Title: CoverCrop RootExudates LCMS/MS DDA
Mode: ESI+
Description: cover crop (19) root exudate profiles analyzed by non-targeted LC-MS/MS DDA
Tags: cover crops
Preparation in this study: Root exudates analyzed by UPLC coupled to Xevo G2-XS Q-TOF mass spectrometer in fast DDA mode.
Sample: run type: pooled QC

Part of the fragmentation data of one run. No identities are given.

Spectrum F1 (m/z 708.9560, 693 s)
256.0469 (2), 263.2320 (2), 283.2604 (2), 305.0920 (3), 371.2296 (2), 378.1998 (5), 389.0772 (2), 389.3385 (3), 405.1910 (2), 430.2090 (2), 443.2930 (3), 468.6653 (2), 481.3451 (2), 540.2642 (2), 556.2643 (7), 588.4277 (2), 622.3670 (2), 654.1787 (2), 673.4625 (2), 692.3230 (2), 695.1308 (2), 708.9606 (100)

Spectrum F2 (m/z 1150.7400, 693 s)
173.0440 (27), 188.0872 (11), 234.1058 (35), 276.1092 (16), 350.1396 (16), 396.1470 (100), 396.1595 (33), 502.1814 (12), 537.8206 (13), 540.7512 (18), 592.3477 (49), 707.8301 (14), 772.3995 (16), 773.4509 (13), 790.4293 (50), 801.2206 (14), 808.4357 (71), 809.4283 (24), 809.4560 (11), 1109.3539 (18), 1130.5039 (11), 1133.1700 (12)

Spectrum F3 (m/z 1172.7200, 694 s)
275.0553 (17), 613.0877 (27), 628.2369 (17), 677.1017 (19), 869.8964 (18), 927.2198 (17), 982.7013 (17), 1028.6646 (20), 1060.2855 (38), 1091.8912 (26), 1133.4550 (17), 1165.1132 (18), 1172.7350 (100)

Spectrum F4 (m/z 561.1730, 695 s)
103.0794 (51), 105.0268 (44), 194.1148 (39), 266.1090 (36), 305.0922 (42), 310.1662 (41), 358.2677 (39), 383.1259 (36), 383.1748 (80), 393.1349 (42), 405.7844 (36), 419.1570 (36), 458.7375 (49), 463.2027 (41), 480.3788 (44), 492.3297 (37), 504.4043 (39), 512.3183 (41), 517.1038 (41), 520.2981 (100), 521.3391 (68), 523.6350 (59)

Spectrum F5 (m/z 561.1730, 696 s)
190.1282 (28), 211.0019 (41), 214.1220 (26), 238.1514 (100), 261.1891 (26), 305.0493 (26), 332.1953 (57), 342.9505 (41), 344.1915 (28), 347.1864 (29), 359.1013 (59), 361.1535 (26), 363.3309 (67), 407.2139 (62), 439.7956 (56), 442.8346 (37), 515.2523 (29), 517.3594 (36), 520.3416 (28), 521.3251 (27), 521.3697 (28), 543.2761 (34)

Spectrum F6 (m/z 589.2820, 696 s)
95.0929 (91), 148.1012 (36), 194.0925 (59), 205.1575 (42), 237.0815 (50), 242.9456 (52), 243.9375 (42), 276.1155 (45), 277.0296 (45), 323.1457 (55), 333.2106 (47), 353.1802 (36), 403.1768 (38), 410.1238 (36), 439.0399 (41), 441.3476 (100), 485.3135 (39), 509.3263 (36), 518.3105 (35), 536.3529 (41), 549.3254 (38), 550.3125 (71)

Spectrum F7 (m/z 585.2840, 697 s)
59.0516 (60), 90.9780 (42), 121.1001 (82), 140.0627 (48), 198.1229 (44), 226.9516 (48), 247.0495 (86), 270.1200 (62), 282.2101 (42), 299.1826 (66), 301.1700 (42), 342.7198 (80), 357.0111 (68), 365.2126 (50), 382.9785 (48), 383.1492 (100), 385.1726 (50), 415.2642 (48), 449.1544 (52), 461.2807 (66), 470.0675 (60), 518.3152 (86)

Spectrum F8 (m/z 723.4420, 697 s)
100.1150 (33), 145.0988 (34), 147.1225 (38), 214.9625 (33), 273.1848 (34), 280.1210 (57), 285.0780 (34), 294.2113 (36), 351.0866 (40), 361.1364 (33), 443.1455 (41), 487.1610 (100), 542.4150 (43), 572.1908 (36), 576.3220 (36), 615.5444 (71), 616.8749 (43), 618.9313 (38), 619.3821 (34), 655.4321 (41), 682.4420 (43), 683.4423 (40)

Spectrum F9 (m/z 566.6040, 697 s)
105.0699 (39), 140.0753 (98), 162.1220 (56), 259.2024 (32), 284.2721 (32), 293.1694 (40), 314.1615 (36), 315.1670 (69), 377.2209 (48), 401.2081 (65), 426.1194 (56), 444.8179 (63), 447.2456 (35), 450.3539 (33), 484.4639 (39), 486.1090 (68), 487.3582 (36), 521.3973 (36), 533.8680 (45), 542.3081 (82), 550.2880 (35), 566.6044 (100)

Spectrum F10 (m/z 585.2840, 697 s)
115.1103 (39), 116.0849 (39), 117.0892 (59), 166.0917 (100), 197.0322 (37), 200.8792 (58), 229.0301 (58), 267.1182 (39), 272.0559 (58), 273.1512 (52), 282.2146 (58), 283.2774 (61), 327.2570 (63), 356.2968 (49), 362.0919 (46), 371.2486 (58), 385.1841 (42), 500.1632 (52), 504.9812 (48), 522.2548 (42), 533.3561 (77), 549.3455 (48)

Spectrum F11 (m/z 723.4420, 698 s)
223.1309 (31), 225.1873 (40), 247.0658 (34), 266.8710 (41), 397.2792 (38), 475.5093 (40), 479.2791 (38), 525.0244 (43), 553.2503 (43), 567.3060 (34), 651.5149 (53), 654.1429 (34), 654.9072 (60), 655.4390 (41), 677.3331 (40), 677.4022 (33), 680.8523 (33), 682.4113 (48), 687.4628 (100), 692.8515 (38), 701.2795 (33), 707.3901 (43)

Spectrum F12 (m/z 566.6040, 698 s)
208.1206 (100), 223.8857 (55), 225.1407 (92), 235.1439 (75), 306.0993 (80), 309.1017 (53), 311.2947 (55), 344.2485 (70), 382.2007 (80), 400.1360 (85), 419.2927 (72), 425.2021 (62), 438.2141 (53), 443.8257 (57), 444.0627 (55), 457.2255 (53), 516.3387 (65), 521.3372 (55), 522.3026 (60), 523.3563 (65), 523.6591 (97), 550.3584 (65)

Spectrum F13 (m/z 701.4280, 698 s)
133.0811 (3), 201.1527 (5), 233.1751 (2), 263.1935 (3), 265.1246 (4), 266.8510 (2), 331.1934 (2), 343.1238 (2), 368.2980 (3), 371.1790 (4), 419.2907 (6), 443.3413 (3), 496.2561 (2), 523.8407 (3), 549.2329 (3), 619.9838 (3), 626.7115 (2), 656.3401 (2), 662.0202 (2), 678.9639 (2), 685.2473 (2), 701.4370 (100)

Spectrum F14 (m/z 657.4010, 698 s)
89.0566 (64), 155.0684 (38), 175.1241 (35), 232.8930 (30), 233.1815 (49), 283.9721 (35), 353.2088 (33), 379.1416 (35), 459.2903 (42), 485.3460 (52), 490.2614 (35), 491.2576 (35), 535.3195 (38), 556.8909 (72), 570.2815 (36), 588.3258 (51), 605.2730 (33), 610.5245 (41), 617.8979 (46), 618.3546 (100), 640.4356 (49), 641.4588 (52)

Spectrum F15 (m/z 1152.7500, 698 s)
152.0740 (14), 216.0809 (17), 216.0868 (36), 298.0093 (14), 343.2880 (14), 378.1395 (14), 396.1442 (97), 396.1605 (35), 414.1478 (14), 415.3049 (12), 420.1509 (23), 466.8183 (14), 576.3912 (12), 594.3810 (14), 648.4117 (15), 810.4466 (100), 842.9413 (17), 861.9531 (18), 904.4634 (14), 954.5220 (19), 1112.9697 (22), 1133.7578 (14)

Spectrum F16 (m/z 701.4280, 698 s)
133.1012 (3), 138.0621 (2), 180.0878 (2), 258.1940 (4), 258.8717 (2), 288.1296 (2), 289.1555 (2), 295.1878 (5), 363.0381 (4), 401.1238 (2), 405.1241 (3), 422.1230 (3), 427.2112 (2), 453.1030 (2), 504.3347 (3), 550.9592 (4), 573.3472 (3), 583.4083 (4), 645.4549 (2), 668.4192 (5), 671.9258 (3), 701.4357 (100)

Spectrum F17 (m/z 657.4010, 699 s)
133.0840 (43), 133.0893 (55), 204.0906 (51), 232.1252 (70), 306.1378 (49), 401.2379 (100), 423.9437 (51), 429.1959 (53), 471.0139 (45), 472.9608 (45), 531.3040 (66), 531.3657 (45), 544.6334 (81), 577.3000 (62), 612.3010 (68), 617.3230 (55), 620.9139 (81), 628.4045 (47), 629.8277 (51), 636.0624 (47), 636.3867 (47), 640.3654 (49)

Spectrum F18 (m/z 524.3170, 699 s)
184.8970 (36), 195.1157 (31), 206.1711 (40), 250.9008 (36), 272.1234 (36), 279.1433 (33), 295.1728 (34), 325.1709 (36), 331.0951 (34), 338.9374 (40), 343.0595 (33), 358.2677 (41), 403.3667 (43), 405.2089 (40), 408.1830 (34), 411.0307 (60), 438.7897 (31), 452.6725 (31), 468.0789 (36), 474.2845 (100), 474.8001 (84), 475.3056 (79)

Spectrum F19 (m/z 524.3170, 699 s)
147.1028 (41), 190.0053 (41), 190.1360 (61), 197.0731 (63), 206.0830 (100), 224.2029 (57), 250.1785 (65), 271.2428 (39), 273.8220 (39), 282.2834 (41), 294.0831 (71), 318.2074 (57), 418.9959 (65), 428.2310 (41), 434.3015 (49), 442.7960 (45), 443.3087 (45), 450.7575 (41), 460.4906 (41), 475.3168 (49), 483.3615 (47), 484.1998 (57)

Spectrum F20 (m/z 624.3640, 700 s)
81.0312 (2), 161.1304 (2), 199.0641 (3), 221.0971 (2), 369.1097 (3), 382.1936 (5), 415.2022 (2), 415.2481 (2), 419.2397 (12), 420.3533 (3), 424.2322 (2), 437.1270 (2), 508.2442 (2), 540.3549 (2), 557.3658 (3), 566.2718 (2), 568.1522 (2), 588.3173 (2), 590.9366 (4), 592.8697 (2), 593.3727 (2), 624.3721 (100)

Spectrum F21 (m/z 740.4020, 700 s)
95.0525 (6), 170.0921 (13), 177.0249 (18), 214.1887 (5), 237.1497 (6), 254.1042 (5), 261.1369 (9), 310.2850 (7), 315.1775 (10), 427.2146 (7), 434.1010 (8), 463.0818 (7), 490.3055 (7), 516.2463 (7), 563.4571 (7), 627.7668 (7), 629.3190 (6), 681.9252 (8), 682.4113 (7), 719.0835 (29), 732.9443 (14), 740.3992 (100)

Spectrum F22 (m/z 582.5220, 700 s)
89.0582 (18), 158.9715 (12), 251.1238 (12), 253.2048 (12), 255.2261 (46), 255.2390 (78), 255.2544 (17), 256.2373 (12), 283.2734 (100), 295.1684 (12), 297.0635 (13), 331.9803 (12), 355.0077 (15), 356.2495 (14), 378.0962 (25), 381.7207 (21), 393.4236 (18), 397.0569 (12), 423.4416 (15), 465.3020 (17), 523.3342 (16), 541.5721 (15)

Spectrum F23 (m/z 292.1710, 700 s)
79.0525 (26), 95.0927 (100), 124.0795 (27), 134.1153 (23), 137.0595 (26), 147.1149 (22), 169.0869 (22), 179.1077 (30), 194.0977 (60), 208.0911 (26), 209.1103 (26), 221.0853 (27), 221.1182 (41), 221.1317 (44), 222.1251 (22), 222.1373 (32), 234.1330 (31), 251.1612 (20), 277.1025 (41), 277.1377 (22), 277.1494 (30), 277.1620 (23)

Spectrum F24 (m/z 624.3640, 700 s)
101.0568 (56), 159.0994 (44), 210.1297 (47), 211.0930 (65), 231.1208 (53), 236.0569 (84), 259.1319 (47), 287.1282 (47), 335.2261 (53), 389.1880 (81), 436.2740 (47), 458.8858 (63), 475.3012 (49), 497.2434 (60), 508.5392 (58), 526.8264 (56), 534.3149 (56), 545.6437 (100), 562.4354 (47), 582.2371 (51), 591.3580 (47), 607.0611 (84)

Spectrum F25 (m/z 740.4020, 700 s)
119.9556 (3), 186.1283 (3), 261.1371 (4), 302.2184 (3), 309.2877 (3), 329.2365 (3), 446.8378 (3), 465.3376 (5), 466.4286 (4), 481.3361 (7), 576.7946 (5), 629.3212 (3), 651.9660 (5), 695.8665 (4), 696.4131 (3), 714.4333 (3), 717.4507 (8), 740.4064 (100)

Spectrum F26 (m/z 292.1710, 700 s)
91.0515 (45), 91.0600 (58), 109.1100 (100), 120.0448 (50), 125.0204 (75), 138.9915 (73), 151.1075 (45), 165.0529 (60), 168.9033 (67), 200.1568 (60), 207.1131 (50), 208.1115 (45), 209.0799 (63), 215.0022 (75), 222.1235 (90), 224.1109 (48), 233.0158 (55), 250.1521 (50), 275.0429 (48)

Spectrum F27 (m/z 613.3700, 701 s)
131.0668 (34), 133.0897 (22), 185.1012 (17), 232.1855 (50), 256.1055 (24), 330.9675 (19), 331.1106 (19), 332.9827 (25), 347.2939 (19), 361.2217 (18), 376.2155 (23), 428.2224 (18), 470.8917 (20), 471.2508 (22), 509.1021 (31), 509.3261 (20), 532.4691 (36), 546.5455 (30), 549.3546 (100), 569.3960 (20), 572.3673 (19), 573.4904 (20)

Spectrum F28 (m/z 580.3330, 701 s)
116.0514 (9), 117.0933 (11), 141.1664 (12), 143.1407 (13), 191.0342 (22), 215.1694 (10), 227.1693 (13), 278.1767 (9), 313.1631 (11), 319.3054 (16), 370.2370 (10), 379.1726 (18), 395.3513 (13), 408.1981 (11), 410.2510 (13), 484.0540 (10), 487.0805 (9), 523.1351 (10), 539.4036 (12), 558.0303 (78), 558.3680 (13), 580.3369 (100)

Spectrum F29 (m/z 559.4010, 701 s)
135.0052 (44), 222.1262 (100), 223.9808 (35), 227.0775 (42), 249.1825 (32), 266.1044 (71), 267.2009 (32), 290.2266 (64), 299.0598 (92), 324.2840 (40), 331.1673 (68), 337.2268 (76), 357.7054 (32), 363.2426 (50), 373.1080 (34), 420.4016 (40), 428.2331 (32), 441.2496 (35), 487.3309 (61), 504.2335 (32), 513.3992 (35), 543.3330 (32)

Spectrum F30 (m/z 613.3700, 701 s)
72.0902 (82), 105.0674 (47), 151.0757 (72), 151.1418 (47), 219.0269 (75), 221.1345 (57), 226.1858 (55), 323.1222 (60), 386.2249 (60), 389.0555 (57), 395.6683 (75), 415.2573 (59), 426.3514 (55), 433.2539 (63), 460.2620 (52), 471.3199 (77), 475.2661 (70), 505.2583 (63), 514.0679 (70), 555.2744 (100), 580.3541 (70), 593.3817 (65)

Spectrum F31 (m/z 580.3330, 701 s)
93.0692 (49), 100.1171 (71), 101.0592 (61), 102.0601 (51), 149.1425 (49), 178.1003 (49), 267.1197 (61), 281.1488 (55), 283.2759 (90), 305.1920 (49), 319.3102 (71), 321.1299 (67), 372.2426 (65), 415.2814 (49), 453.2699 (51), 470.2292 (82), 532.4352 (67), 544.3887 (67), 558.3676 (84), 560.6662 (65), 562.6996 (100), 569.2852 (59)

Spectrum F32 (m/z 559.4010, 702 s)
101.0581 (26), 222.1281 (100), 223.0952 (33), 232.1130 (26), 265.1118 (26), 280.7288 (57), 281.1077 (26), 301.0685 (35), 322.8690 (26), 357.2113 (45), 433.2585 (26), 443.1878 (28), 443.7077 (33), 450.1377 (32), 486.3620 (36), 487.3288 (64), 490.5200 (26), 514.2441 (28), 519.3105 (38), 525.3668 (29), 538.3240 (58), 541.3444 (28)

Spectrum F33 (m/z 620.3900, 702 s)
90.0642 (28), 144.0696 (29), 144.0909 (29), 175.1380 (38), 177.1165 (29), 179.1062 (32), 190.9451 (33), 215.0554 (29), 284.2642 (32), 321.0768 (31), 327.1637 (32), 362.1762 (42), 419.0706 (35), 429.2089 (39), 443.1909 (43), 513.8207 (33), 521.3679 (47), 521.9253 (35), 577.3956 (60), 584.8733 (31), 598.3713 (46), 602.0458 (100)

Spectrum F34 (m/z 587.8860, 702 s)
117.0911 (25), 131.0728 (54), 159.0391 (29), 186.1119 (25), 208.1360 (33), 210.1148 (30), 213.1519 (30), 250.2512 (40), 283.2599 (100), 283.2765 (71), 345.1910 (33), 363.2753 (31), 372.1537 (33), 387.2522 (29), 426.2361 (25), 471.0883 (29), 509.3530 (46), 547.2678 (28), 554.3652 (29), 554.8932 (31), 582.7199 (43), 583.1028 (29)

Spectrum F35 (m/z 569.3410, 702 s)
133.0930 (66), 209.1210 (55), 223.1221 (68), 264.0684 (68), 265.1339 (58), 307.2393 (53), 311.3017 (66), 318.2442 (53), 328.2055 (55), 371.2095 (53), 408.2059 (53), 408.8545 (79), 411.2577 (100), 427.1973 (53), 441.3077 (95), 445.1742 (55), 456.2327 (61), 474.9965 (100), 488.4043 (55), 494.2841 (66), 510.4140 (63), 529.3023 (58)

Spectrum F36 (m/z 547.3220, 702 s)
114.0613 (28), 131.1022 (28), 184.1780 (30), 249.2081 (34), 273.1473 (31), 281.0587 (48), 287.1336 (38), 296.1069 (38), 325.2212 (30), 409.2509 (46), 413.1880 (32), 425.1629 (39), 433.2398 (31), 443.4335 (48), 458.3517 (38), 458.4581 (42), 466.1965 (100), 472.3166 (35), 473.1041 (46), 503.3894 (32), 507.3479 (30), 528.2172 (34)

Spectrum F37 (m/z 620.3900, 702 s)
121.1056 (42), 215.1286 (45), 229.8081 (45), 291.9349 (34), 312.0969 (50), 385.1770 (34), 408.1771 (45), 423.3061 (48), 440.9394 (41), 442.1539 (38), 455.3242 (36), 471.2521 (81), 513.0149 (41), 524.2617 (36), 547.3597 (58), 578.8622 (72), 579.3617 (47), 587.0374 (100), 591.3664 (84), 591.8735 (72), 602.3195 (38), 608.8889 (36)

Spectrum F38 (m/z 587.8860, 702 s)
117.0902 (68), 176.1471 (100), 227.0840 (41), 250.1239 (42), 291.2046 (53), 303.0859 (78), 304.1546 (80), 332.2285 (71), 358.1526 (90), 379.1592 (46), 457.2736 (51), 517.4145 (59), 530.2711 (58), 531.3346 (78), 539.3444 (41), 548.2432 (39), 548.3867 (44), 551.6241 (46), 553.6274 (37), 554.3642 (63), 559.9819 (93)

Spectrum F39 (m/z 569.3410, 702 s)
89.0559 (25), 134.1042 (27), 159.0394 (25), 177.1091 (61), 208.8923 (34), 216.1470 (52), 222.1833 (27), 265.1656 (56), 309.1235 (30), 309.2790 (29), 327.2050 (28), 374.7239 (42), 384.2570 (39), 443.1850 (62), 452.2812 (30), 496.8361 (100), 497.9665 (35), 524.8511 (46), 529.9291 (29), 547.8520 (51), 551.5189 (32), 564.2246 (29)

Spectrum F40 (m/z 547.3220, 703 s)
159.1073 (74), 162.9542 (43), 187.0929 (49), 189.0570 (57), 199.1487 (57), 199.9865 (43), 215.1343 (45), 232.1109 (70), 250.9050 (49), 309.1862 (64), 315.0413 (60), 328.2266 (51), 345.0470 (53), 372.8670 (55), 389.2115 (57), 425.1746 (77), 425.4508 (40), 472.2757 (100), 483.7087 (40), 514.7963 (49), 531.3257 (53), 533.0519 (45)

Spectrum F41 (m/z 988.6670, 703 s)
97.0681 (1), 173.0421 (2), 173.0543 (3), 180.0742 (2), 216.0896 (3), 217.0902 (2), 234.0928 (8), 234.1030 (6), 235.1027 (1), 324.1186 (1), 342.1290 (2), 466.3203 (3), 549.0883 (1), 566.9998 (1), 574.5586 (1), 610.3425 (2), 628.3818 (3), 646.3778 (11), 647.3746 (3), 793.4173 (1), 981.9977 (1), 988.6573 (100)

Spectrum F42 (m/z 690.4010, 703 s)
89.0646 (56), 109.0268 (41), 115.0753 (44), 166.0934 (53), 177.1170 (41), 211.1180 (36), 244.2352 (100), 306.1882 (47), 309.2964 (46), 326.2366 (46), 417.1359 (42), 417.1483 (64), 428.6537 (41), 437.2509 (37), 443.2747 (59), 511.7753 (37), 596.1674 (54), 622.4446 (59), 666.3893 (37), 672.4174 (75), 673.3570 (51), 681.7702 (36)

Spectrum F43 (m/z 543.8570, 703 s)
116.0757 (43), 157.1257 (97), 175.1286 (49), 234.1009 (100), 262.1064 (33), 283.2647 (61), 284.2573 (29), 284.2716 (96), 289.0750 (30), 291.2846 (28), 313.1464 (32), 330.3162 (32), 428.2068 (28), 462.1786 (39), 463.2047 (33), 463.2668 (66), 493.3544 (29), 503.2821 (43), 525.3886 (43)

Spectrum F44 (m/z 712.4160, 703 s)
101.0986 (2), 119.0829 (2), 133.0826 (2), 197.1341 (3), 236.1470 (3), 259.0001 (3), 362.2284 (3), 371.2470 (3), 374.2292 (7), 435.2511 (3), 514.9868 (2), 535.2610 (3), 549.3252 (2), 552.1938 (2), 601.3795 (3), 622.3975 (3), 629.1188 (3), 648.2829 (2), 666.4445 (4), 683.9009 (3), 694.4568 (3), 712.4207 (100)

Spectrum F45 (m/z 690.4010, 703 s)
105.0687 (47), 133.0866 (53), 137.0654 (44), 141.0548 (51), 194.1261 (58), 247.0391 (36), 268.1484 (100), 338.1997 (51), 345.2854 (44), 353.3109 (75), 372.9697 (53), 397.2424 (51), 452.0463 (36), 523.2780 (38), 558.3580 (45), 565.2834 (47), 605.7418 (76), 614.1966 (40), 627.2443 (42), 650.7256 (64), 686.2382 (42), 686.2953 (69)

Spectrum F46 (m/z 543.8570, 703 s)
57.0292 (44), 105.0338 (39), 144.0747 (39), 157.1196 (41), 165.1148 (41), 175.1363 (36), 207.0730 (58), 209.0787 (39), 209.1549 (41), 233.1808 (37), 283.2602 (100), 292.7622 (44), 349.1436 (41), 360.2277 (51), 396.2436 (71), 422.2097 (41), 473.4564 (44), 499.3038 (37)

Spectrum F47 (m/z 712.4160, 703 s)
93.0682 (2), 149.1288 (2), 190.1181 (2), 206.1601 (2), 208.1134 (2), 216.1695 (2), 265.0207 (2), 271.1900 (2), 327.2626 (3), 327.2949 (2), 364.3022 (2), 430.2819 (2), 495.3223 (4), 495.8694 (2), 499.2393 (4), 523.3234 (2), 545.2988 (2), 631.1284 (2), 667.1412 (2), 678.4301 (2), 708.3554 (3), 712.4219 (100)

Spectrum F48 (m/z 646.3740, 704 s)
165.1096 (100), 191.1304 (85), 233.1732 (90), 251.1670 (48), 307.2161 (36), 311.2930 (37), 357.0760 (42), 387.2205 (41), 387.2341 (56), 499.4136 (43), 503.8332 (33), 505.3308 (35), 557.3248 (42), 558.3765 (54), 563.3762 (57), 565.4435 (93), 621.4194 (63)

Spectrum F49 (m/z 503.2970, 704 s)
147.0709 (21), 163.1232 (24), 181.9045 (18), 208.0820 (23), 209.1201 (20), 221.1821 (18), 280.0271 (21), 283.2762 (100), 296.1760 (47), 316.1643 (39), 342.8774 (23), 349.2603 (26), 367.2256 (29), 380.1660 (26), 400.9612 (23), 400.9963 (26), 428.0355 (69), 432.9698 (70), 462.2299 (21), 463.3389 (31), 467.1548 (48), 486.2862 (40)

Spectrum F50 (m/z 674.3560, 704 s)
247.0919 (37), 264.1010 (52), 276.1195 (45), 315.2000 (46), 327.1987 (31), 397.2647 (44), 401.9039 (68), 407.2851 (34), 431.2798 (39), 434.0333 (31), 436.8000 (59), 480.1122 (35), 485.3685 (34), 526.9084 (37), 575.9493 (35), 583.4551 (34), 593.9654 (41), 632.8769 (79), 640.8480 (31), 646.3793 (100), 647.3976 (37), 656.5338 (51)

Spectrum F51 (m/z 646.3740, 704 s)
117.0928 (65), 173.1259 (57), 212.8394 (68), 233.1821 (58), 268.0035 (52), 317.1917 (87), 330.1084 (100), 408.7886 (53), 474.9785 (50), 546.3584 (73), 551.0206 (48), 579.4050 (62), 591.1488 (50), 594.3971 (92), 603.4031 (50), 606.3063 (83), 612.4388 (63), 621.6912 (92)

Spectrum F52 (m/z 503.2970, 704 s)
108.0878 (50), 118.0706 (53), 123.9392 (66), 160.0038 (50), 169.0172 (71), 177.0938 (79), 181.1070 (76), 266.8591 (61), 278.2381 (50), 322.1924 (53), 326.9710 (82), 341.2387 (61), 379.1254 (63), 403.1664 (63), 417.2731 (100), 421.1963 (95), 462.2446 (84), 463.1969 (53), 463.2620 (58), 486.2155 (55), 486.4526 (74), 493.0464 (74)

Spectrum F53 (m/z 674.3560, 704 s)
129.0597 (78), 133.0897 (72), 154.1321 (43), 191.1473 (72), 223.1384 (52), 309.2786 (100), 329.1837 (46), 369.1870 (94), 397.1766 (48), 417.1034 (43), 540.5858 (100), 544.2527 (48), 588.3059 (46), 602.8441 (63), 602.8755 (46), 627.0237 (59), 633.0429 (72), 633.3729 (48), 642.9252 (46), 646.4061 (48), 646.8723 (63), 655.7837 (52)

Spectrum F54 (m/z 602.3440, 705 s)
133.0905 (86), 309.2762 (73), 314.2076 (88), 337.2519 (88), 379.2382 (100), 556.3911 (96), 583.8771 (82)

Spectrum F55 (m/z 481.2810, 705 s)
89.0615 (45), 133.0802 (18), 133.0878 (53), 156.0571 (46), 173.1001 (33), 177.1116 (20), 183.0861 (24), 220.1195 (23), 258.1655 (38), 259.0804 (24), 284.2659 (30), 289.0700 (22), 306.1087 (22), 321.1689 (18), 345.2166 (24), 378.2426 (28), 399.1950 (22), 411.2342 (22), 421.8412 (24), 435.2466 (55), 441.3052 (100), 442.7021 (20)

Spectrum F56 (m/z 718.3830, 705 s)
105.0706 (38), 111.0086 (30), 301.2131 (32), 316.1824 (30), 357.2954 (32), 362.0700 (30), 364.7248 (37), 394.1387 (46), 406.3403 (35), 467.9729 (30), 527.3630 (57), 558.8881 (30), 591.4042 (51), 602.3582 (37), 617.8017 (32), 636.9961 (38), 646.7477 (100), 647.3912 (32), 659.7233 (68), 673.3932 (35), 691.4255 (38), 700.0829 (44)

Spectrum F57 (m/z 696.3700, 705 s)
127.0738 (25), 229.1442 (35), 244.1745 (48), 283.2652 (54), 289.2136 (38), 297.1848 (24), 302.1851 (21), 406.2595 (31), 419.2342 (24), 447.3047 (28), 467.6591 (100), 504.1210 (27), 540.3411 (25), 544.6181 (35), 550.0308 (24), 556.2301 (41), 592.9240 (24), 609.1843 (50), 625.3920 (44), 638.4564 (27), 655.5609 (22), 685.2176 (30)

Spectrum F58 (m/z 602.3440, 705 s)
135.1257 (100), 362.0007 (90), 528.3502 (77)

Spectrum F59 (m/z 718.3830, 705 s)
225.0760 (98), 230.1534 (44), 239.1565 (61), 441.2254 (54), 443.1698 (59), 452.2137 (49), 470.0205 (49), 490.5244 (51), 536.3702 (56), 554.3652 (59), 563.3806 (46), 573.7572 (46), 589.9553 (54), 590.3131 (54), 592.3449 (59), 636.9669 (61), 653.6673 (100), 674.8768 (44), 701.5156 (44)

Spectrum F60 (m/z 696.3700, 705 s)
129.0894 (53), 177.1194 (50), 277.8381 (52), 295.1680 (90), 367.2217 (50), 375.7022 (58), 383.2467 (60), 401.1686 (50), 431.2961 (100), 447.2986 (84), 479.2531 (48), 499.2733 (64), 535.2362 (74), 574.3322 (62), 579.7022 (98), 584.3002 (50), 589.3824 (54), 619.9246 (52), 635.8784 (52), 660.4771 (48), 667.3880 (96), 679.3868 (68)

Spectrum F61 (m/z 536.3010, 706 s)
98.9171 (65), 168.0854 (47), 206.0172 (65), 249.2040 (45), 267.2538 (49), 289.1110 (100), 301.1499 (53), 309.2795 (90), 310.2886 (47), 326.1296 (43), 326.2086 (63), 362.1591 (63), 375.1877 (78), 409.2704 (59), 437.2799 (100), 444.2140 (43), 463.2498 (78), 464.2404 (57), 464.6657 (47), 491.3739 (57), 495.2712 (47), 514.3300 (73)

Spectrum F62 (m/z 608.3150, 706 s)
90.0693 (29), 97.0985 (28), 117.0944 (19), 133.9880 (53), 159.1439 (34), 186.7849 (29), 207.1210 (21), 231.1044 (63), 253.2189 (21), 255.2252 (34), 309.2762 (100), 329.1492 (25), 355.0783 (21), 434.2670 (27), 463.2504 (19), 507.3047 (33), 567.2518 (19), 570.3865 (25), 573.3702 (19), 580.3354 (20), 590.1274 (26), 591.3551 (19)

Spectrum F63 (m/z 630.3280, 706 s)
117.0920 (51), 137.1001 (49), 156.1796 (51), 229.0531 (100), 318.1792 (47), 335.2347 (80), 345.2429 (61), 379.6546 (76), 413.9721 (63), 469.3613 (65), 476.2688 (67), 482.4711 (78), 489.8130 (53), 554.3748 (47), 559.3460 (47), 583.3946 (84), 586.5007 (55), 592.3320 (63), 602.3450 (86), 602.3694 (51), 602.8721 (61), 612.3522 (47)
